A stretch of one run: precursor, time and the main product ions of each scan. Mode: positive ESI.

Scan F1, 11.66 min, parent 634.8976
strong (>30%): 337.3672 339.3831 510.7034 601.6984 634.9052
medium (5-30%): 466.6700 482.6610 618.7886 632.7792 632.8142

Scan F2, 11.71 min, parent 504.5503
strong (>30%): 107.0936 124.0960 145.1359 155.1309 165.1746 280.2753 501.5568 502.5494 502.5752 504.5453

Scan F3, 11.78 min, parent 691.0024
strong (>30%): 466.6834 688.8424 691.0030
medium (5-30%): 100.1068 135.1602 136.1281 467.6722 482.6833 510.7154 540.8515

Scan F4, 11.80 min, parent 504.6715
strong (>30%): 501.6795 504.6726
medium (5-30%): 125.1268 241.1153 278.2788 346.4274 390.2262 417.3934 477.6584 502.6740

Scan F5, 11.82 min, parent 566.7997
strong (>30%): 138.1816 464.6656 478.6859 506.7250 510.7234 511.7271 520.7760 521.7454 564.8154 566.8005

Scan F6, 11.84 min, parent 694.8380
strong (>30%): 694.8386
medium (5-30%): 125.1109 186.2127 355.3667 452.6506 466.6835 510.7158 691.8813 691.9896 693.0086

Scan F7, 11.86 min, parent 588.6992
strong (>30%): 588.7010
medium (5-30%): 139.1373 161.1746 195.1782 293.3079 460.4807 504.8903 585.6790 586.7262 586.7839

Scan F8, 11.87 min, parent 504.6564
strong (>30%): 504.6579
medium (5-30%): 166.1467 252.3004 280.3465 408.9298 488.7122 501.6711 501.7592 502.6581 502.6724

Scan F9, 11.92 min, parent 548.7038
strong (>30%): 464.6574 492.7022 508.6938 509.6953 510.7104 534.7235 546.7475
medium (5-30%): 74.9204 480.6570 493.6931

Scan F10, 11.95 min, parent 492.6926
strong (>30%): 492.6947
medium (5-30%): 490.6726
weak (<5%): 124.1192 147.1001 162.0979 166.1501 261.1923 365.2609 367.8569 478.6790

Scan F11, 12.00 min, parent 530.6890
strong (>30%): 528.7115 530.6877
medium (5-30%): 121.1010 124.1280 166.1498 196.9328 223.2112 247.2651 255.2314 403.4678

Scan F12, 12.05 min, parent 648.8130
strong (>30%): 138.1388 139.1444 144.1273 467.6726 548.7761 630.7764 630.8563 633.8058 646.8108
medium (5-30%): 187.1037

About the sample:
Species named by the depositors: Pseudomonas aeruginosa group
MS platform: maXis
Sample: setting: pH 85; material: sputum culture in artificial CF medium
Title: WinCF pH Experiments
Keywords: cystic fibrosis
